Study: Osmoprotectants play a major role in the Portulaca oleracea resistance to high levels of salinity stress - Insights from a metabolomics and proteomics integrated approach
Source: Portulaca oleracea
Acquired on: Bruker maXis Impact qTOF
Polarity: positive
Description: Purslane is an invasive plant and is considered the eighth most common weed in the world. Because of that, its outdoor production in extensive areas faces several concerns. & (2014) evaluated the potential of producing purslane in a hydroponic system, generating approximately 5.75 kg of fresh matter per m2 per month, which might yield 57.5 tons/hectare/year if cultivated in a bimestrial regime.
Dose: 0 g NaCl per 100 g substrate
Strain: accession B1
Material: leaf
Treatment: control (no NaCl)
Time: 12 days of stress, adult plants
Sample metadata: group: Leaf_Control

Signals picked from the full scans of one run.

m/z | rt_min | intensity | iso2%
765.622 | 8.86 | 1.2e3 | -
297.243 | 8.86 | 8.4e2 | -
720.192 | 8.86 | 8.4e2 | -
875.624 | 8.87 | 1.1e3 | -
810.082 | 8.87 | 1.1e3 | -
482.406 | 8.87 | 1.0e3 | -
436.279 | 8.88 | 1.3e3 | -
719.856 | 8.88 | 1.1e3 | -
797.247 | 8.88 | 9.7e2 | -
431.243 | 8.88 | 9.1e2 | -
664.467 | 8.89 | 8.6e2 | -
859.642 | 8.90 | 9.0e2 | -
468.390 | 8.90 | 8.6e2 | -
984.207 | 8.90 | 8.3e2 | -
315.159 | 8.90 | 8.0e2 | -
785.661 | 8.90 | 7.6e2 | -
797.581 | 8.91 | 1.2e3 | -
345.135 | 8.91 | 1.1e3 | -
727.579 | 8.92 | 8.4e2 | -
874.969 | 8.92 | 1.0e3 | -
767.632 | 8.92 | 9.4e2 | -
933.014 | 8.92 | 8.1e2 | -
778.566 | 8.92 | 7.6e2 | -
781.061 | 8.93 | 9.8e2 | -
925.664 | 8.93 | 7.6e2 | -
955.186 | 8.94 | 1.1e3 | -
983.706 | 8.94 | 1.1e3 | -
763.602 | 8.94 | 7.8e2 | -
720.526 | 8.95 | 8.9e2 | -
971.705 | 8.95 | 8.4e2 | -
549.408 | 8.95 | 7.9e2 | -
322.916 | 8.97 | 7.7e2 | -
758.552 | 8.97 | 9.4e2 | -
897.144 | 8.98 | 9.9e2 | -
509.849 | 8.98 | 9.3e2 | -
838.599 | 8.99 | 1.2e3 | -
430.913 | 8.99 | 1.1e3 | -
378.901 | 8.99 | 7.9e2 | -
492.843 | 9.01 | 8.2e2 | -
874.971 | 9.02 | 1.0e3 | -
896.643 | 9.03 | 1.1e3 | -
359.317 | 9.03 | 9.7e2 | -
780.559 | 9.04 | 8.5e2 | -
353.267 | 9.05 | 1.0e3 | -
777.897 | 9.05 | 1.0e3 | -
438.380 | 9.05 | 8.2e2 | -
367.114 | 9.07 | 1.0e3 | -
468.390 | 9.07 | 8.4e2 | -
344.229 | 9.07 | 1.2e3 | -
739.540 | 9.08 | 1.1e3 | -
884.713 | 9.08 | 9.6e2 | -
661.816 | 9.08 | 9.4e2 | -
623.033 | 9.08 | 9.3e2 | -
751.539 | 9.08 | 9.3e2 | -
549.408 | 9.09 | 1.1e3 | -
925.663 | 9.09 | 1.1e3 | -
654.335 | 9.09 | 8.2e2 | -
664.467 | 9.09 | 8.0e2 | -
609.526 | 9.10 | 1.5e3 | -
836.275 | 9.10 | 1.2e3 | -
315.157 | 9.10 | 7.8e2 | -
896.712 | 9.11 | 8.9e2 | -
486.307 | 9.12 | 1.2e3 | -
569.586 | 9.12 | 9.4e2 | -
522.597 | 9.12 | 8.2e2 | -
983.706 | 9.12 | 9.0e2 | -
933.014 | 9.13 | 7.7e2 | -
926.165 | 9.14 | 1.1e3 | -
300.930 | 9.14 | 7.8e2 | -
809.581 | 9.15 | 1.3e3 | -
764.635 | 9.15 | 1.0e3 | -
832.238 | 9.15 | 7.7e2 | -
433.332 | 9.16 | 8.4e2 | -
406.331 | 9.16 | 8.4e2 | -
367.114 | 9.16 | 8.3e2 | -
727.580 | 9.17 | 1.1e3 | -
925.764 | 9.17 | 9.2e2 | -
830.665 | 9.17 | 8.0e2 | -
693.496 | 9.18 | 9.4e2 | -
778.234 | 9.19 | 1.1e3 | -
896.643 | 9.21 | 1.1e3 | -
297.879 | 9.21 | 9.6e2 | -
855.290 | 9.21 | 8.8e2 | -
1013.228 | 9.22 | 1.0e3 | -
984.210 | 9.22 | 8.5e2 | -
297.243 | 9.22 | 8.4e2 | -
482.406 | 9.23 | 1.2e3 | -
468.390 | 9.23 | 9.7e2 | -
810.080 | 9.24 | 8.4e2 | -
322.917 | 9.25 | 1.1e3 | -
855.623 | 9.25 | 8.8e2 | -
839.103 | 9.26 | 7.8e2 | -
642.467 | 9.27 | 8.1e2 | -
308.195 | 9.27 | 9.6e2 | -
495.833 | 9.27 | 9.0e2 | -
913.668 | 9.28 | 1.1e3 | -
461.364 | 9.28 | 8.8e2 | -
720.527 | 9.28 | 8.6e2 | -
765.625 | 9.29 | 1.4e3 | -
473.831 | 9.29 | 1.0e3 | -
739.539 | 9.30 | 1.2e3 | -
758.223 | 9.30 | 9.2e2 | -
693.498 | 9.32 | 9.6e2 | -
654.334 | 9.32 | 9.1e2 | -
377.329 | 9.33 | 8.8e2 | -
315.156 | 9.34 | 9.3e2 | -
1012.729 | 9.34 | 8.0e2 | -
797.916 | 9.36 | 8.4e2 | -
983.706 | 9.37 | 8.2e2 | -
894.318 | 9.37 | 7.7e2 | -
873.716 | 9.37 | 1.6e3 | -
681.496 | 9.37 | 1.2e3 | -
700.511 | 9.37 | 9.8e2 | -
838.600 | 9.37 | 9.0e2 | -
781.060 | 9.37 | 8.8e2 | -
778.569 | 9.37 | 8.6e2 | -
642.803 | 9.37 | 8.2e2 | -
300.896 | 9.38 | 1.1e3 | -
324.153 | 9.39 | 1.0e3 | -
664.466 | 9.39 | 8.6e2 | -
777.900 | 9.40 | 8.7e2 | -
694.000 | 9.40 | 7.7e2 | -
473.831 | 9.41 | 7.8e2 | -
874.971 | 9.42 | 1.2e3 | -
409.383 | 9.42 | 1.3e3 | -
739.204 | 9.42 | 9.1e2 | -
954.686 | 9.42 | 8.9e2 | -
360.324 | 9.43 | 9.4e2 | -
438.381 | 9.44 | 1.0e3 | -
1012.727 | 9.45 | 7.6e2 | -
550.632 | 9.47 | 8.2e2 | -
809.579 | 9.47 | 8.0e2 | -
797.916 | 9.47 | 8.0e2 | -
681.520 | 9.50 | 1.3e3 | -
664.463 | 9.50 | 9.2e2 | -
623.032 | 9.50 | 7.6e2 | -
461.364 | 9.51 | 1.0e3 | -
330.175 | 9.52 | 7.6e2 | -
781.060 | 9.52 | 8.9e2 | -
643.568 | 9.53 | 1.3e3 | -
509.850 | 9.53 | 1.0e3 | -
832.242 | 9.53 | 8.2e2 | -
526.432 | 9.53 | 8.2e2 | -
925.765 | 9.54 | 9.2e2 | -
1041.749 | 9.54 | 9.1e2 | -
839.102 | 9.55 | 7.9e2 | -
353.268 | 9.56 | 9.9e2 | -
897.145 | 9.56 | 9.3e2 | -
700.845 | 9.57 | 1.1e3 | -
739.870 | 9.57 | 8.2e2 | -
925.663 | 9.57 | 8.0e2 | -
299.259 | 9.58 | 1.0e3 | -
661.816 | 9.58 | 9.6e2 | -
505.855 | 9.59 | 1.4e3 | -
371.230 | 9.59 | 9.5e2 | -
297.243 | 9.59 | 8.4e2 | -
664.468 | 9.59 | 7.6e2 | -
669.539 | 9.60 | 1.4e3 | -
524.866 | 9.60 | 9.4e2 | -
430.913 | 9.60 | 8.4e2 | -
296.333 | 9.60 | 8.0e2 | -
649.614 | 9.61 | 1.0e3 | -
719.856 | 9.61 | 1.0e3 | -
653.563 | 9.61 | 9.5e2 | -
681.162 | 9.61 | 9.2e2 | -
797.916 | 9.61 | 7.8e2 | -
867.622 | 9.62 | 1.0e3 | -
893.984 | 9.62 | 7.9e2 | -
694.643 | 9.62 | 1.1e3 | -
809.580 | 9.62 | 1.1e3 | -
648.609 | 9.63 | 1.5e3 | -
468.390 | 9.63 | 1.2e3 | -
308.195 | 9.63 | 9.0e2 | -
722.518 | 9.64 | 1.0e3 | -
300.896 | 9.65 | 1.0e3 | -
353.268 | 9.65 | 9.8e2 | -
856.684 | 9.65 | 8.3e2 | -
670.542 | 9.65 | 8.0e2 | -
344.229 | 9.66 | 1.0e3 | -
642.803 | 9.66 | 9.5e2 | -
780.558 | 9.66 | 9.2e2 | -
473.830 | 9.66 | 8.6e2 | -
523.865 | 9.66 | 1.3e3 | -
896.645 | 9.66 | 9.9e2 | -
315.155 | 9.66 | 8.7e2 | -
1012.726 | 9.66 | 8.5e2 | -
720.193 | 9.68 | 1.2e3 | -
1042.252 | 9.68 | 1.0e3 | -
751.538 | 9.69 | 1.1e3 | -
354.285 | 9.70 | 1.0e3 | -
654.334 | 9.70 | 8.2e2 | -
797.916 | 9.71 | 9.1e2 | -
378.901 | 9.71 | 8.6e2 | -
874.970 | 9.71 | 9.8e2 | -
315.158 | 9.71 | 8.0e2 | -
409.384 | 9.72 | 1.2e3 | -
1521.973 | 9.72 | 9.8e2 | -
810.082 | 9.72 | 9.6e2 | -
367.114 | 9.72 | 8.1e2 | -
664.465 | 9.73 | 1.0e3 | -
